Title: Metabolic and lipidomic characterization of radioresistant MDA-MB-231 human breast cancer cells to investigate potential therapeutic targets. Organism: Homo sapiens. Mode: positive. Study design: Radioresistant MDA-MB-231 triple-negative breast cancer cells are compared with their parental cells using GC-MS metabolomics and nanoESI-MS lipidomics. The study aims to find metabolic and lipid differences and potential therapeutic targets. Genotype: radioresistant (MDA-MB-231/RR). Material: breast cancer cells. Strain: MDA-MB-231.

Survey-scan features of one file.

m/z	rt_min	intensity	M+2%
610.7	1.48	3.2e4	-
985.3	1.48	2.7e4	-
815.2	1.48	2.7e4	-
687.5	1.48	2.0e4	-
1070.4	1.48	1.7e4	-
835.1	1.48	3.2e4	-
625.1	1.48	2.6e4	-
684.1	1.48	2.2e4	-
848.7	1.48	1.8e4	-
680.0	1.48	1.8e4	-
668.1	1.48	1.7e4	-
894.4	1.48	1.7e4	-
633.0	1.48	1.7e4	-
508.6	1.48	3.1e4	-
750.3	1.48	2.6e4	-
769.4	1.48	2.1e4	-
565.3	1.48	2.0e4	-
688.0	1.48	1.8e4	-
984.7	1.48	1.8e4	-
816.8	1.48	3.4e4	-
823.2	1.48	2.5e4	-
744.6	1.48	2.1e4	-
759.9	1.48	2.9e4	-
595.2	1.48	2.7e4	-
798.9	1.48	2.6e4	-
821.5	1.48	2.4e4	-
617.0	1.48	2.2e4	-
813.9	1.48	1.8e4	-
904.4	1.48	1.7e4	-
817.4	1.49	3.0e4	-
703.4	1.49	2.5e4	-
832.9	1.49	2.4e4	-
814.5	1.49	1.8e4	-
806.1	1.49	1.8e4	-
1040.4	1.49	1.7e4	-
733.7	1.49	2.8e4	-
1041.6	1.49	2.1e4	-
639.8	1.49	1.8e4	-
576.7	1.49	3.0e4	-
1008.8	1.49	2.4e4	-
747.4	1.49	2.3e4	-
531.8	1.49	2.3e4	-
640.3	1.49	2.2e4	-
577.2	1.49	2.2e4	-
812.9	1.49	2.2e4	-
797.0	1.49	2.1e4	-
782.2	1.49	2.0e4	-
685.4	1.49	1.8e4	-
607.3	1.49	1.8e4	-
612.4	1.49	2.7e4	-
1032.5	1.49	1.7e4	-
805.2	1.49	2.8e4	-
1014.0	1.50	2.8e4	-
624.7	1.50	2.3e4	-
795.0	1.50	2.1e4	-
622.9	1.50	1.9e4	-
585.1	1.50	2.7e4	-
805.8	1.50	2.1e4	-
843.0	1.50	1.9e4	-
1041.7	1.50	1.9e4	-
504.6	1.50	2.3e4	-
769.5	1.50	2.3e4	-
794.5	1.50	1.9e4	-
622.2	1.50	1.9e4	-
630.8	1.50	1.8e4	-
790.4	1.50	2.9e4	-
810.4	1.50	2.7e4	-
822.4	1.50	2.6e4	-
615.0	1.50	2.6e4	-
746.6	1.50	2.6e4	-
810.7	1.50	2.4e4	-
671.4	1.50	2.1e4	-
1037.9	1.50	1.9e4	-
756.4	1.50	1.8e4	-
1034.7	1.51	2.8e4	-
798.6	1.51	2.5e4	-
734.7	1.51	2.5e4	-
823.2	1.51	2.5e4	-
792.4	1.51	2.3e4	-
721.0	1.51	2.1e4	-
1039.3	1.51	1.9e4	-
616.8	1.51	1.9e4	-
876.5	1.51	1.7e4	-
754.4	1.51	2.1e4	-
752.4	1.51	2.0e4	-
628.0	1.51	1.8e4	-
815.1	1.51	2.7e4	-
613.3	1.51	2.4e4	-
831.3	1.51	2.2e4	-
721.0	1.51	2.1e4	-
686.1	1.51	1.7e4	-
706.7	1.51	1.7e4	-
774.6	1.51	2.7e4	-
1035.9	1.51	2.7e4	-
577.0	1.51	2.4e4	-
986.3	1.51	2.4e4	-
564.0	1.51	2.3e4	-
562.7	1.51	1.9e4	-
684.0	1.51	1.8e4	-
592.3	1.51	2.5e4	-
1042.4	1.51	2.1e4	-
593.5	1.51	2.0e4	-
1015.3	1.51	2.0e4	-
773.4	1.51	1.8e4	-
575.4	1.51	1.7e4	-
804.7	1.52	3.4e4	-
507.3	1.52	3.3e4	-
564.3	1.52	2.4e4	-
707.5	1.52	2.0e4	-
601.0	1.52	1.9e4	-
704.6	1.52	1.9e4	-
520.5	1.52	1.9e4	-
484.9	1.52	1.7e4	-
578.8	1.52	3.3e4	-
1037.4	1.52	2.2e4	-
626.1	1.52	2.1e4	-
810.9	1.52	1.9e4	-
838.8	1.52	1.7e4	-
784.8	1.52	3.2e4	-
759.9	1.52	3.1e4	-
789.5	1.52	3.0e4	-
785.5	1.52	2.9e4	-
896.0	1.52	2.4e4	-
780.5	1.52	1.7e4	-
828.4	1.52	1.7e4	-
610.1	1.52	3.1e4	-
820.5	1.52	2.5e4	-
822.7	1.52	2.4e4	-
1168.2	1.52	1.7e4	-
1010.0	1.52	3.4e4	-
783.6	1.52	2.8e4	-
808.5	1.52	2.7e4	-
796.3	1.52	2.2e4	-
522.8	1.52	1.9e4	-
631.3	1.52	1.7e4	-
735.9	1.52	1.7e4	-
609.5	1.53	2.9e4	-
943.9	1.53	2.3e4	-
783.7	1.53	2.3e4	-
747.4	1.53	2.3e4	-
1033.5	1.53	2.1e4	-
690.4	1.53	1.8e4	-
1056.5	1.53	1.8e4	-
688.0	1.53	1.7e4	-
734.5	1.53	3.3e4	-
641.2	1.53	2.4e4	-
613.0	1.53	2.4e4	-
813.9	1.53	2.2e4	-
776.8	1.53	2.1e4	-
744.5	1.53	2.1e4	-
1042.0	1.53	2.0e4	-
639.1	1.53	1.9e4	-
796.5	1.53	2.3e4	-
615.4	1.53	2.1e4	-
1041.3	1.53	1.7e4	-
768.5	1.53	3.2e4	-
1007.3	1.53	1.9e4	-
946.0	1.53	1.8e4	-
721.3	1.53	2.8e4	-
808.6	1.53	2.7e4	-
610.3	1.53	2.4e4	-
766.4	1.53	2.2e4	-
797.6	1.53	2.1e4	-
825.8	1.53	2.1e4	-
643.5	1.53	2.0e4	-
718.1	1.53	1.8e4	-
1085.3	1.53	1.7e4	-
789.4	1.54	3.2e4	-
578.1	1.54	3.0e4	-
746.3	1.54	2.5e4	-
595.5	1.54	2.5e4	-
807.5	1.54	1.8e4	-
608.4	1.54	3.1e4	-
611.3	1.54	2.7e4	-
1035.5	1.54	2.4e4	-
734.0	1.54	2.4e4	-
685.2	1.54	1.8e4	-
704.5	1.54	2.8e4	-
895.8	1.54	2.5e4	-
752.4	1.54	2.4e4	-
750.2	1.54	1.9e4	-
693.2	1.54	1.8e4	-
1039.5	1.54	1.8e4	-
632.9	1.54	1.8e4	-
747.9	1.54	1.7e4	-
843.1	1.54	1.7e4	-
676.9	1.54	3.3e4	-
816.2	1.54	2.7e4	-
703.3	1.54	2.7e4	-
614.9	1.54	2.6e4	-
759.6	1.54	2.6e4	-
830.8	1.54	2.4e4	-
809.5	1.54	2.3e4	-
834.7	1.54	2.1e4	-
1032.4	1.54	2.1e4	-
806.5	1.54	2.0e4	-
687.4	1.54	1.9e4	-
683.9	1.54	1.9e4	-
1042.8	1.54	1.8e4	-
641.6	1.54	1.7e4	-
